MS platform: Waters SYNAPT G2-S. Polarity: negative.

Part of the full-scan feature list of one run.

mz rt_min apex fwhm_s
207.104 7.02 1.5e3 8
429.183 7.02 1.5e3 4
315.195 7.02 1.4e3 4
373.199 7.02 1.3e3 4
283.061 7.02 1.0e3 7
532.301 7.02 4.4e2 20
279.018 7.04 4.2e3 3
347.185 7.04 1.6e3 22
563.319 7.04 1.3e3 5
164.022 7.04 1.0e3 4
377.289 7.04 6.2e2 12
473.249 7.04 5.3e2 7
488.998 7.04 5.2e2 4
301.120 7.04 5.1e2 4
830.588 7.04 4.9e2 29
239.090 7.06 3.3e3 4
171.103 7.06 3.2e3 4
464.301 7.06 3.1e3 3
554.314 7.06 2.3e3 4
471.241 7.06 1.4e3 4
405.263 7.06 1.2e3 5
591.317 7.06 1.0e3 4
235.100 7.06 5.5e2 6
289.106 7.06 5.1e2 7
287.611 7.06 5.0e2 11
295.118 7.06 4.5e2 18
767.540 7.06 4.4e2 29
731.383 7.07 2.4e3 6
564.257 7.07 2.3e3 5
632.243 7.07 5.3e2 6
543.261 7.09 2.7e3 5
339.047 7.09 9.6e2 4
849.152 7.09 9.2e2 6
488.180 7.09 8.9e2 4
661.163 7.09 7.4e2 6
335.058 7.09 6.7e2 4
713.178 7.11 4.4e3 7
571.188 7.11 3.4e3 4
525.190 7.11 2.4e3 4
639.174 7.11 2.3e3 4
488.273 7.11 1.8e3 3
781.165 7.11 1.7e3 6
313.119 7.11 1.7e3 6
407.114 7.11 1.4e3 6
707.161 7.11 1.4e3 6
460.028 7.11 1.4e3 4
567.177 7.11 1.2e3 8
565.245 7.11 9.1e2 5
373.168 7.11 8.2e2 8
635.162 7.11 8.1e2 7
488.120 7.11 7.5e2 4
593.176 7.11 6.7e2 7
488.137 7.11 6.1e2 4
775.150 7.11 5.8e2 6
569.175 7.11 5.8e2 6
137.024 7.11 4.3e2 14
394.886 7.12 3.0e3 6
528.301 7.12 2.4e3 6
527.266 7.12 2.3e3 6
396.884 7.12 1.7e3 6
150.002 7.12 1.7e3 5
269.130 7.12 1.5e3 6
181.974 7.14 2.0e3 6
637.319 7.14 1.4e3 5
556.327 7.14 9.3e2 5
647.340 7.14 8.2e2 4
583.262 7.14 6.2e2 8
537.213 7.14 5.7e2 8
491.285 7.14 5.5e2 20
555.293 7.17 4.4e3 4
475.266 7.17 4.2e3 5
503.336 7.17 3.5e3 5
393.265 7.17 1.7e3 5
623.279 7.17 1.3e3 9
421.258 7.17 1.2e3 26
691.266 7.17 7.7e2 6
611.242 7.17 6.9e2 8
563.304 7.17 6.5e2 9
532.288 7.19 1.7e3 4
301.071 7.19 1.5e3 7
343.212 7.19 1.4e3 8
629.297 7.19 1.3e3 6
537.340 7.19 7.4e2 9
477.282 7.19 5.5e2 19
181.123 7.19 4.3e2 19
251.128 7.20 3.0e3 4
481.315 7.20 5.8e2 12
437.215 7.22 4.0e3 7
567.258 7.22 1.6e3 4
505.203 7.22 9.6e2 5
608.283 7.22 6.0e2 11
516.301 7.22 5.5e2 7
513.283 7.22 4.3e2 9
529.282 7.24 3.9e3 5
248.960 7.24 2.7e3 30
541.238 7.24 1.8e3 4
465.320 7.24 1.3e3 6
221.119 7.24 7.6e2 30
335.222 7.24 7.5e2 5
225.113 7.24 7.1e2 33
541.279 7.24 6.9e2 10
609.229 7.24 6.4e2 9
597.269 7.24 5.8e2 19
477.248 7.24 4.9e2 24
588.895 7.24 4.9e2 18
194.905 7.24 4.5e2 30
241.107 7.24 4.3e2 12
112.986 7.26 4.0e3 29
569.270 7.26 1.9e3 7
227.129 7.26 1.8e3 4
371.242 7.26 1.6e3 7
413.216 7.26 1.6e3 3
242.943 7.26 1.4e3 22
349.201 7.26 1.0e3 5
295.117 7.26 1.0e3 5
293.140 7.26 7.5e2 9
583.287 7.26 6.3e2 10
443.314 7.26 6.0e2 6
439.230 7.26 5.8e2 11
224.939 7.26 5.1e2 22
329.233 7.27 1.7e3 4
462.285 7.27 1.3e3 4
384.935 7.27 1.3e3 21
585.267 7.27 1.0e3 5
297.039 7.27 9.2e2 4
271.154 7.27 5.5e2 10
331.191 7.27 5.2e2 5
180.973 7.29 1.6e3 30
378.917 7.29 9.7e2 20
545.313 7.29 9.1e2 7
285.040 7.29 8.1e2 6
508.272 7.29 6.4e2 4
557.309 7.29 5.5e2 12
582.265 7.29 5.3e2 17
299.056 7.31 2.7e3 5
634.262 7.31 2.0e3 6
316.947 7.31 1.8e3 21
567.315 7.31 1.3e3 7
702.249 7.31 1.3e3 5
557.274 7.31 5.7e2 6
197.119 7.32 2.3e3 4
489.230 7.32 1.1e3 8
351.216 7.32 1.0e3 16
291.162 7.32 7.6e2 10
465.153 7.32 4.9e2 8
503.186 7.35 2.7e3 6
435.196 7.35 1.7e3 6
397.166 7.35 1.7e3 8
461.250 7.35 1.6e3 5
539.228 7.35 1.2e3 7
547.288 7.35 8.7e2 8
419.206 7.35 7.2e2 15
510.287 7.35 5.5e2 5
513.289 7.35 5.1e2 7
327.217 7.37 3.7e3 8
543.298 7.37 2.9e3 5
539.321 7.37 2.3e3 5
283.060 7.37 1.9e3 4
501.251 7.37 1.7e3 6
373.259 7.37 1.4e3 5
540.324 7.37 1.3e3 5
534.311 7.37 1.1e3 9
239.090 7.37 9.8e2 12
171.103 7.37 7.9e2 10
535.326 7.37 7.1e2 18
615.209 7.37 5.3e2 11
395.206 7.39 1.0e3 9
379.176 7.39 8.8e2 26
223.134 7.39 7.8e2 27
315.051 7.39 6.5e2 4
653.291 7.39 6.3e2 7
443.316 7.40 1.7e3 3
355.248 7.40 1.1e3 4
580.251 7.40 1.0e3 16
466.226 7.40 7.0e2 11
141.092 7.40 6.9e2 4
691.267 7.40 6.5e2 4
544.312 7.40 4.8e2 6
253.123 7.42 3.0e3 4
634.262 7.42 2.7e3 4
353.232 7.42 2.3e3 6
702.250 7.42 1.6e3 4
357.134 7.42 1.4e3 5
770.236 7.42 1.1e3 6
554.314 7.42 1.1e3 5
473.289 7.42 1.0e3 10
421.221 7.42 9.5e2 4
471.256 7.42 6.4e2 4
494.256 7.42 6.3e2 8
285.170 7.42 5.4e2 7
469.280 7.44 2.8e3 3
437.215 7.44 2.6e3 4
365.233 7.44 2.3e3 3
614.206 7.44 1.7e3 11
559.249 7.44 1.5e3 5
336.126 7.44 1.1e3 4
520.908 7.44 5.1e2 32
667.270 7.44 4.8e2 8
391.212 7.44 4.5e2 18
308.098 7.44 4.2e2 11
399.236 7.46 4.0e3 4
403.269 7.46 1.9e3 7
249.111 7.46 1.9e3 4
599.284 7.46 1.7e3 8
227.129 7.46 1.6e3 8
417.189 7.46 8.7e2 9
513.285 7.46 7.5e2 7
467.224 7.46 7.5e2 4
547.281 7.46 6.6e2 11
457.332 7.47 4.2e3 3
685.361 7.47 2.6e3 4
395.243 7.47 1.6e3 5
491.233 7.47 1.3e3 6
195.101 7.47 9.9e2 25
487.270 7.47 7.9e2 4
281.901 7.47 5.8e2 5
590.271 7.47 5.1e2 23
465.242 7.49 3.7e3 6
335.101 7.49 2.2e3 5
353.113 7.49 1.6e3 6
263.129 7.49 1.3e3 11
491.208 7.49 1.1e3 8
78.959 7.49 9.6e2 5
375.274 7.49 4.3e2 10
429.262 7.49 4.2e2 7
257.082 7.51 3.7e3 5
537.305 7.51 9.4e2 9
281.139 7.51 9.3e2 38
443.081 7.51 5.6e2 7
387.147 7.54 3.7e3 5
403.249 7.54 3.6e3 5
541.313 7.54 1.4e3 5
335.222 7.54 1.3e3 7
288.619 7.54 1.2e3 15
183.139 7.54 1.1e3 5
556.330 7.54 1.0e3 8
525.251 7.54 8.4e2 12
459.165 7.54 6.4e2 8
363.252 7.54 6.3e2 8
571.286 7.54 4.9e2 15
854.586 7.54 4.7e2 21
461.214 7.54 4.2e2 16
499.304 7.55 3.5e3 4
567.293 7.55 1.3e3 6
269.138 7.55 8.0e2 10
830.587 7.55 7.3e2 8
477.167 7.55 6.6e2 5
607.308 7.55 5.5e2 9
831.657 7.55 4.3e2 18
265.144 7.57 1.6e3 6
363.217 7.57 1.1e3 6
583.288 7.57 1.0e3 7
247.134 7.57 7.7e2 4
856.503 7.57 7.5e2 18
636.252 7.57 7.0e2 28
593.269 7.57 6.8e2 11
287.127 7.57 6.7e2 5
478.262 7.57 5.0e2 9
704.238 7.57 4.7e2 25
589.331 7.57 4.7e2 9
323.184 7.59 4.2e3 4
457.294 7.59 2.6e3 5
267.114 7.59 2.0e3 4
207.139 7.59 7.1e2 4
291.163 7.59 6.8e2 16
588.329 7.59 6.7e2 13
475.302 7.59 6.6e2 14
637.286 7.59 6.3e2 6
564.328 7.59 5.9e2 15
193.085 7.59 4.7e2 8
568.330 7.60 2.7e3 5
637.297 7.60 1.8e3 3
623.280 7.60 1.5e3 4
425.304 7.60 9.9e2 4
553.338 7.60 9.4e2 4
826.557 7.60 4.3e2 16
679.228 7.62 3.9e3 6
309.207 7.62 3.0e3 3
917.572 7.62 2.5e3 5
311.622 7.62 2.1e3 13
747.216 7.62 1.6e3 13
605.224 7.62 1.6e3 15
601.370 7.62 1.3e3 4
759.499 7.64 2.1e3 4
1041.507 7.64 2.0e3 14
564.256 7.64 1.9e3 14
503.300 7.64 1.9e3 5
705.287 7.64 1.2e3 5
673.211 7.64 8.8e2 16
505.314 7.64 8.0e2 9
884.533 7.64 5.0e2 15
471.272 7.64 4.8e2 11
524.302 7.64 4.5e2 12
503.267 7.66 4.3e3 11
853.517 7.66 3.6e3 4
930.544 7.66 2.9e3 6
899.517 7.66 2.5e3 10
895.504 7.66 2.1e3 8
895.579 7.66 1.9e3 3
443.255 7.66 1.7e3 8
562.240 7.66 1.4e3 22
408.094 7.66 1.4e3 3
387.253 7.66 1.4e3 9
408.002 7.66 1.3e3 6
408.208 7.66 1.2e3 7
408.032 7.66 1.1e3 7
505.351 7.66 1.1e3 7
546.246 7.66 8.5e2 25
408.077 7.66 8.2e2 10
408.181 7.66 7.8e2 9
909.546 7.66 6.4e2 19
281.611 7.66 5.3e2 16
307.157 7.66 4.9e2 11
968.509 7.66 4.8e2 12
349.201 7.67 3.1e3 5
325.156 7.67 3.1e3 7
599.354 7.67 2.9e3 6
211.134 7.67 2.4e3 11
519.293 7.67 2.3e3 7
167.144 7.67 2.3e3 7
359.189 7.67 2.1e3 9
491.239 7.67 1.9e3 11
504.267 7.67 1.7e3 13
1111.661 7.67 1.4e3 7
169.087 7.67 1.2e3 9
408.149 7.67 1.0e3 8
813.547 7.67 9.8e2 7
749.378 7.67 9.0e2 7
511.273 7.67 7.8e2 4
590.271 7.67 6.7e2 6
632.194 7.67 6.2e2 14
621.325 7.67 5.7e2 5
389.217 7.67 5.7e2 7
463.305 7.67 5.7e2 14
396.225 7.67 5.6e2 6
474.225 7.67 5.4e2 18
588.257 7.67 5.3e2 37
305.178 7.67 4.9e2 24
125.097 7.67 4.9e2 7
549.249 7.69 1.9e3 11
923.491 7.69 1.6e3 7
504.338 7.69 1.4e3 5
1109.493 7.69 6.1e2 11
566.272 7.69 5.8e2 13
534.308 7.69 5.3e2 9
512.271 7.69 5.1e2 22
269.139 7.72 3.8e3 5
287.222 7.72 3.1e3 5
514.284 7.72 2.9e3 12
337.126 7.72 1.8e3 5
326.048 7.72 1.8e3 5
595.243 7.72 1.4e3 11
463.230 7.72 1.3e3 7
331.191 7.72 1.1e3 8
355.188 7.74 4.1e3 5
189.128 7.74 4.0e3 5
488.275 7.74 3.8e3 3
233.118 7.74 3.1e3 5
401.194 7.74 3.0e3 5
613.301 7.74 2.5e3 5
499.303 7.74 2.4e3 6
337.177 7.74 2.3e3 5
389.269 7.74 2.0e3 10
1046.487 7.74 1.9e3 8
371.257 7.74 1.7e3 7
409.177 7.74 1.3e3 8
967.503 7.74 1.2e3 12
403.210 7.74 1.0e3 5
456.290 7.74 9.0e2 10
500.760 7.74 7.6e2 7
539.264 7.74 7.5e2 11
1035.485 7.74 5.6e2 13
567.289 7.74 4.3e2 6
369.228 7.75 2.4e3 9
1042.510 7.75 1.1e3 14
429.261 7.75 1.1e3 11
533.225 7.75 1.0e3 18
673.217 7.75 7.6e2 10
492.238 7.75 6.6e2 7
397.206 7.75 4.8e2 10
586.241 7.75 4.6e2 16
594.239 7.77 3.9e3 11
465.321 7.77 3.7e3 5
335.222 7.77 3.5e3 5
321.170 7.77 2.2e3 5
299.186 7.77 1.6e3 4
680.231 7.77 1.2e3 18
531.289 7.77 9.2e2 8
343.152 7.77 7.7e2 4
815.201 7.77 7.3e2 14
596.237 7.77 6.1e2 9
594.277 7.77 5.7e2 13
459.166 7.77 5.4e2 9
557.309 7.79 2.1e3 7
235.134 7.79 1.9e3 5
684.209 7.79 1.7e3 12
248.960 7.79 1.4e3 8
752.196 7.79 9.0e2 8
242.943 7.79 7.9e2 8
316.947 7.79 6.4e2 6
